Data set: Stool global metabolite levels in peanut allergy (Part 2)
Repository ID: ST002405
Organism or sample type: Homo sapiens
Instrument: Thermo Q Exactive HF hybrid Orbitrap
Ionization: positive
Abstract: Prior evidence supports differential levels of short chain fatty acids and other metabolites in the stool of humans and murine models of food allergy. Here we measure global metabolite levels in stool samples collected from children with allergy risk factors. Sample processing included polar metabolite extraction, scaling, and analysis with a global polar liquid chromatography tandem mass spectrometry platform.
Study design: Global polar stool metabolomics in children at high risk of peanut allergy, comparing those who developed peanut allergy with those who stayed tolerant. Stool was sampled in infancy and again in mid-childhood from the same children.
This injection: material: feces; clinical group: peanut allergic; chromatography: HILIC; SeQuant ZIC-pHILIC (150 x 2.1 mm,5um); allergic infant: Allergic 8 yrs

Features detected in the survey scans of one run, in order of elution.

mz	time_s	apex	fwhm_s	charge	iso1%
225.1242	581	1.4e5	23	-	-
280.1043	581	1.3e5	9	-	-
100.0762	581	1.3e5	7	-	-
322.1889	581	1.3e5	7	-	-
258.0983	581	1.2e5	18	-	-
245.1508	581	1.1e5	7	-	-
196.0605	581	1.1e5	7	-	-
296.1326	581	1.1e5	21	-	-
232.1183	581	1.0e5	37	-	-
317.2167	582	5.1e5	28	-	-
143.0820	582	4.3e5	16	-	-
169.0976	582	3.6e5	75	-	-
241.1194	582	2.8e5	12	-	-
440.2572	582	2.7e5	25	1	32
285.1045	582	2.1e5	19	-	-
226.0812	582	2.0e5	12	-	-
243.1102	582	1.9e5	17	-	-
248.1311	582	1.8e5	9	-	-
236.1117	582	1.8e5	14	-	-
294.1802	582	1.7e5	19	-	-
314.0863	582	1.7e5	20	-	-
221.1123	582	1.7e5	31	-	-
281.1487	582	1.6e5	9	-	-
247.1662	582	1.4e5	16	-	-
181.0979	582	1.3e5	11	-	-
334.1629	582	1.3e5	9	-	-
379.1691	582	1.3e5	27	-	-
214.0719	582	1.2e5	7	-	-
231.1692	582	1.1e5	13	-	-
417.2445	582	1.0e5	9	-	-
229.1557	584	5.8e5	15	1	11
144.9827	584	4.7e5	30	-	-
225.0992	584	3.8e5	19	-	-
257.1118	584	3.1e5	23	-	-
198.0875	584	2.8e5	24	-	-
146.9808	584	2.3e5	15	-	-
126.0554	584	2.2e5	14	-	-
214.1177	584	1.6e5	12	-	-
206.0912	584	1.4e5	14	-	-
222.1579	584	1.3e5	19	-	-
260.0520	584	1.2e5	22	-	-
103.0331	584	1.2e5	16	-	-
114.0554	584	1.1e5	16	-	-
226.0831	585	1.6e5	12	-	-
176.0556	585	1.3e5	17	-	-
204.1391	585	1.3e5	14	-	-
286.1381	585	1.2e5	22	-	-
105.0745	585	1.1e5	16	-	-
308.1324	587	4.5e5	11	-	-
229.1538	587	3.6e5	17	1	18
88.0763	587	3.1e5	16	-	-
225.0970	587	2.1e5	22	-	-
146.1489	587	2.1e5	6	-	-
96.0451	587	2.0e5	18	-	-
238.0913	587	1.8e5	14	-	-
221.1144	587	1.6e5	18	-	-
115.0395	587	1.4e5	19	-	-
199.6237	587	1.2e5	12	-	-
222.1561	587	1.1e5	22	-	-
303.1201	587	1.1e5	12	-	-
97.0292	587	1.0e5	8	-	-
236.1142	587	1.0e5	10	-	-
141.0661	587	1.0e5	25	-	-
84.0451	587	1.0e5	9	-	-
278.1250	587	1.0e5	17	-	-
178.0713	589	3.5e5	14	-	-
227.1015	589	3.1e5	17	-	-
257.1144	589	2.5e5	22	-	-
285.1074	589	1.8e5	10	-	-
371.1660	589	1.2e5	8	-	-
222.0387	589	1.2e5	13	-	-
246.1155	589	1.0e5	17	-	-
74.0608	589	1.0e5	14	-	-
168.0658	590	4.5e5	16	-	-
195.0743	590	3.0e5	9	-	-
375.2258	590	2.7e5	23	-	-
90.0921	590	1.6e5	32	-	-
233.1505	590	1.3e5	5	-	-
242.1126	590	1.2e5	22	-	-
244.0100	590	1.2e5	16	-	-
97.9920	590	1.1e5	20	-	-
210.0973	590	1.0e5	14	-	-
279.1199	592	6.9e5	16	1	7
199.0827	592	6.8e5	11	-	-
173.0425	592	6.8e5	25	-	-
114.0919	592	6.6e5	33	-	-
218.1146	592	4.5e5	19	-	-
192.0865	592	4.5e5	27	-	-
308.1353	592	4.2e5	18	-	-
238.0932	592	2.3e5	13	-	-
260.1480	592	1.9e5	22	-	-
240.0854	592	1.8e5	16	-	-
240.0879	592	1.7e5	16	-	-
305.1689	592	1.7e5	17	-	-
296.1351	592	1.6e5	11	-	-
176.0560	592	1.6e5	6	-	-
394.1803	592	1.6e5	11	-	-
159.0446	592	1.6e5	7	-	-
284.1332	592	1.4e5	10	-	-
123.0409	592	1.4e5	31	-	-
159.1134	592	1.4e5	17	-	-
548.2041	592	1.3e5	11	-	-
204.1405	592	1.2e5	8	-	-
162.0956	592	1.1e5	18	-	-
203.1022	592	1.1e5	24	-	-
150.0588	594	5.5e5	44	-	-
279.1172	594	5.1e5	14	1	9
218.1125	594	3.3e5	22	-	-
130.0868	594	3.2e5	34	-	-
389.2371	594	2.5e5	22	1	17
260.1116	594	1.8e5	21	-	-
374.2418	594	1.6e5	22	-	-
280.1013	594	1.4e5	37	-	-
160.6151	594	1.4e5	14	-	-
234.0782	595	5.2e5	31	-	-
201.0376	595	4.8e5	6	-	-
263.1249	595	4.6e5	21	-	-
146.0876	595	4.4e5	6	-	-
213.0988	595	3.9e5	26	-	-
189.1240	595	3.1e5	8	-	-
166.0866	595	3.1e5	40	-	-
261.1990	595	2.9e5	16	-	-
139.0184	595	2.7e5	37	-	-
196.0824	595	2.7e5	6	-	-
150.0387	595	2.7e5	14	-	-
287.1615	595	2.6e5	14	-	-
260.1139	595	2.2e5	10	-	-
74.0972	595	2.1e5	82	-	-
344.0891	595	2.0e5	11	-	-
231.1350	595	1.9e5	10	-	-
176.1288	595	1.9e5	19	-	-
146.5370	595	1.8e5	6	-	-
374.2378	595	1.8e5	28	-	-
164.0673	595	1.8e5	14	-	-
305.1721	595	1.7e5	11	-	-
318.1643	595	1.6e5	21	-	-
335.1429	595	1.4e5	10	-	-
243.0947	595	1.4e5	22	-	-
204.0562	595	1.3e5	6	-	-
100.0765	595	1.3e5	10	-	-
365.1547	595	1.2e5	10	-	-
228.1088	595	1.2e5	22	-	-
253.1291	595	1.2e5	16	-	-
260.1509	595	1.2e5	10	-	-
318.1176	595	1.2e5	6	-	-
349.1598	595	1.1e5	22	-	-
230.1020	595	1.1e5	31	-	-
263.1225	596	6.3e5	18	1	14
160.1685	596	4.8e5	10	1	19
190.0718	596	4.6e5	13	-	-
183.0852	596	4.6e5	6	-	-
135.1020	596	4.5e5	19	-	-
161.1307	596	4.4e5	16	-	-
98.0605	596	4.4e5	13	-	-
160.0613	596	4.1e5	14	-	-
375.2218	596	4.1e5	25	1	31
210.0802	596	3.7e5	10	-	-
195.0749	596	2.9e5	8	-	-
87.0445	596	2.9e5	8	-	-
122.0850	596	2.6e5	9	-	-
347.2309	596	2.5e5	25	1	20
287.1584	596	2.5e5	17	-	-
163.1329	596	2.4e5	16	-	-
160.6165	596	2.3e5	13	-	-
344.0929	596	2.2e5	13	-	-
389.2419	596	2.2e5	28	1	20
130.1593	596	2.1e5	14	-	-
160.2063	596	2.1e5	11	-	-
260.0544	596	1.9e5	16	-	-
143.0453	596	1.6e5	8	-	-
225.1226	596	1.6e5	11	-	-
279.1020	596	1.5e5	11	-	-
314.0827	596	1.4e5	26	-	-
101.0602	596	1.3e5	13	-	-
349.1085	596	1.3e5	21	-	-
280.1035	596	1.3e5	4	-	-
347.0937	596	1.3e5	18	-	-
280.1390	596	1.2e5	28	-	-
318.2227	596	1.1e5	6	-	-
424.1402	596	1.0e5	8	-	-
234.0761	598	3.7e5	26	-	-
288.1091	598	2.3e5	19	-	-
145.7314	598	2.1e5	16	-	-
409.1233	598	2.1e5	6	-	-
234.1155	598	2.0e5	11	-	-
210.0783	598	1.9e5	17	-	-
105.0429	598	1.5e5	13	-	-
177.0943	598	1.4e5	13	-	-
159.6903	598	1.4e5	16	-	-
219.1350	598	1.4e5	11	-	-
160.5784	598	1.2e5	11	-	-
145.6987	600	5.0e5	16	-	-
146.5384	600	4.5e5	11	-	-
198.0972	600	3.8e5	13	-	-
197.0904	600	3.8e5	17	-	-
169.0585	600	3.4e5	14	-	-
300.3385	600	3.1e5	5	-	-
159.6527	600	2.8e5	11	-	-
152.1286	600	2.3e5	51	-	-
167.0523	600	2.3e5	6	-	-
184.0581	600	2.0e5	13	-	-
146.5056	600	1.7e5	13	-	-
318.1674	600	1.6e5	5	-	-
102.0551	600	1.3e5	8	-	-
146.1864	600	1.2e5	14	-	-
145.5683	600	1.1e5	11	-	-
146.0717	600	1.1e5	9	-	-
146.0490	600	9.9e4	14	-	-
231.1462	601	6.9e5	18	-	-
268.0914	601	4.8e5	18	-	-
197.0896	601	4.2e5	10	-	-
347.2270	601	3.8e5	13	1	14
87.0448	601	3.5e5	15	-	-
151.0797	601	3.3e5	19	-	-
149.0462	601	3.0e5	16	-	-
203.1028	601	2.9e5	19	-	-
234.1095	601	2.8e5	32	-	-
234.1348	601	2.5e5	35	-	-
288.1062	601	2.5e5	14	-	-
272.1353	601	2.3e5	16	-	-
292.1030	601	2.1e5	14	-	-
81.0535	601	2.1e5	22	-	-
294.1199	601	1.8e5	15	-	-
191.0653	601	1.7e5	8	-	-
85.0290	601	1.6e5	25	-	-
174.0959	601	1.5e5	8	-	-
174.1181	601	1.5e5	15	-	-
145.0500	601	1.4e5	20	-	-
160.1090	601	1.4e5	15	-	-
219.1330	601	1.2e5	17	-	-
291.1543	601	1.2e5	22	-	-
354.2848	601	1.2e5	8	-	-
348.1762	601	1.1e5	12	-	-
270.0964	601	1.1e5	11	-	-
144.1023	603	6.6e5	19	-	-
268.0940	603	6.4e5	14	-	-
277.0905	603	5.7e5	19	-	-
172.0674	603	5.2e5	13	-	-
231.1441	603	5.0e5	18	-	-
128.0711	603	4.0e5	20	-	-
146.0537	603	3.1e5	15	-	-
167.0530	603	2.8e5	13	-	-
272.1323	603	2.7e5	18	-	-
191.1105	603	2.6e5	15	-	-
243.0963	603	2.4e5	26	-	-
146.9806	603	2.3e5	14	-	-
260.1233	603	1.9e5	19	-	-
345.1765	603	1.4e5	7	-	-
309.1282	603	1.3e5	18	-	-
270.1189	603	1.3e5	17	-	-
232.1181	603	1.1e5	32	-	-
175.1499	603	1.0e5	9	-	-
274.1885	604	5.9e5	17	-	-
146.0829	604	3.3e5	11	-	-
166.0141	604	3.1e5	8	-	-
203.1035	604	2.0e5	22	-	-
191.0667	604	1.8e5	11	-	-
74.0244	604	1.5e5	8	-	-
335.1431	604	1.4e5	26	-	-
196.0572	604	1.4e5	9	-	-
335.1468	604	1.3e5	18	-	-
137.5976	604	1.2e5	7	-	-
129.0664	604	1.1e5	8	-	-
344.1541	604	1.0e5	25	-	-
274.1860	606	5.5e5	17	-	-
259.1300	606	3.3e5	14	-	-
227.1036	606	3.1e5	19	-	-
259.1276	606	2.8e5	17	-	-
146.5388	606	1.7e5	8	-	-
236.1117	606	1.7e5	33	-	-
188.0920	606	1.1e5	5	-	-
133.1055	606	1.1e5	12	-	-
379.1730	606	1.0e5	36	-	-
171.1132	608	5.5e5	71	-	-
147.0226	608	4.5e5	14	-	-
124.0398	608	3.4e5	11	-	-
218.1014	608	3.0e5	9	-	-
163.1332	608	2.9e5	34	-	-
275.1223	608	2.7e5	44	-	-
221.1205	608	2.7e5	16	-	-
275.1250	608	2.6e5	21	-	-
273.1066	608	2.5e5	26	-	-
272.1116	608	2.2e5	18	-	-
272.1143	608	2.0e5	14	-	-
196.0591	608	1.9e5	12	-	-
260.1255	608	1.8e5	11	-	-
257.0836	608	1.8e5	12	-	-
190.1190	608	1.6e5	11	-	-
163.1161	608	1.5e5	12	-	-
264.1066	608	1.3e5	17	-	-
126.0557	608	1.3e5	12	-	-
122.0851	608	1.1e5	12	-	-
319.1498	609	4.6e5	20	1	22
249.1262	609	3.1e5	13	-	-
273.1094	609	2.5e5	25	-	-
171.1498	609	2.1e5	59	-	-
194.1025	609	1.9e5	19	-	-
294.1164	609	1.8e5	17	-	-
219.0967	609	1.7e5	10	-	-
207.1417	609	1.5e5	16	-	-
225.0880	609	1.3e5	16	-	-
156.0660	609	1.2e5	14	-	-
246.1096	611	5.8e5	16	1	10
246.1075	611	5.5e5	17	1	11
292.1402	611	5.4e5	12	1	16
292.1376	611	4.7e5	14	1	18
219.0984	611	1.8e5	16	-	-
81.0535	611	1.4e5	31	-	-
264.1457	611	1.3e5	38	-	-
319.1527	612	5.9e5	17	-	-
224.1120	612	4.8e5	12	-	-
352.1585	612	4.6e5	15	-	-
135.1020	612	4.3e5	17	-	-
352.1619	612	3.9e5	16	-	-
151.0798	612	3.3e5	7	-	-
231.0966	612	3.3e5	11	-	-
214.0915	612	2.4e5	40	-	-
275.1335	612	2.3e5	19	-	-
135.0558	612	2.2e5	8	-	-
145.0978	612	1.8e5	8	-	-
248.1142	612	1.8e5	45	-	-
194.1031	612	1.5e5	15	-	-
285.1460	612	1.3e5	16	-	-
261.1460	612	1.1e5	11	-	-
262.1301	612	1.1e5	12	-	-
145.0504	612	1.1e5	14	-	-
331.2069	612	9.9e4	22	-	-
332.1948	612	9.8e4	14	-	-
168.0869	613	3.2e5	41	-	-
124.0399	613	2.1e5	10	-	-
112.0400	613	1.8e5	19	-	-
234.1074	613	1.7e5	20	-	-
211.1079	613	1.5e5	15	-	-
123.0409	613	1.4e5	23	-	-
229.0814	613	1.2e5	19	-	-
218.1030	615	4.3e5	16	-	-
308.1437	616	6.1e5	16	1	12
229.0833	616	2.0e5	12	-	-
285.1429	616	1.4e5	15	-	-
135.0560	616	1.3e5	10	-	-
214.0699	616	1.3e5	8	-	-
130.0504	617	5.0e5	12	-	-
192.1236	617	3.2e5	18	-	-
204.0974	617	3.1e5	26	-	-
275.1361	617	2.7e5	16	-	-
145.0978	617	2.3e5	7	-	-
261.1094	617	2.1e5	45	-	-
84.0450	617	1.3e5	15	-	-
232.0828	617	1.2e5	16	-	-
259.0415	617	1.1e5	12	-	-
185.0537	617	1.0e5	12	-	-
206.1028	619	6.3e5	35	1	6
148.0609	619	6.1e5	15	-	-
226.0691	619	5.1e5	11	-	-
215.1032	619	4.3e5	14	-	-
130.0501	619	3.9e5	9	-	-
166.0868	619	3.1e5	17	-	-
86.0971	619	2.7e5	39	-	-
204.0984	619	2.5e5	22	-	-
214.0713	619	2.0e5	14	-	-
228.1066	619	1.9e5	14	-	-
307.1483	619	1.8e5	23	-	-
232.0806	619	1.7e5	14	-	-
114.0556	619	1.4e5	28	-	-
258.2169	619	1.2e5	23	-	-
247.1833	619	1.1e5	16	-	-
258.2189	619	1.1e5	17	-	-
218.1029	620	3.6e5	10	-	-
199.1084	620	2.3e5	19	-	-
269.1096	620	2.0e5	21	-	-
229.1188	622	4.7e5	11	-	-
248.1312	623	5.2e5	15	-	-
269.1120	623	3.9e5	16	-	-
145.0978	623	1.1e5	7	-	-
164.0923	624	5.3e5	16	-	-
100.0764	624	2.0e5	8	-	-
261.1070	624	2.0e5	28	-	-
318.1279	624	1.4e5	20	-	-
144.0660	624	1.4e5	15	-	-
193.0821	624	1.1e5	16	-	-
283.1386	624	1.1e5	19	-	-
139.0184	626	3.4e5	20	-	-
164.0675	626	2.4e5	47	-	-
119.0902	626	1.5e5	19	-	-
176.0504	626	1.3e5	11	-	-
318.1313	626	1.2e5	24	-	-
200.0921	626	1.0e5	8	-	-
291.1359	626	1.0e5	12	-	-
243.1466	626	9.9e4	19	-	-
495.2955	627	3.9e5	24	-	-
234.1346	627	2.7e5	30	-	-
238.0921	627	2.7e5	35	-	-
292.1042	627	2.4e5	13	-	-
90.0715	627	1.6e5	13	-	-
307.1518	627	1.5e5	24	-	-
159.0771	627	1.4e5	20	-	-
283.1415	627	1.0e5	22	-	-
144.9826	628	5.1e5	12	-	-
438.2367	628	2.5e5	57	1	27
287.1252	628	2.3e5	10	-	-
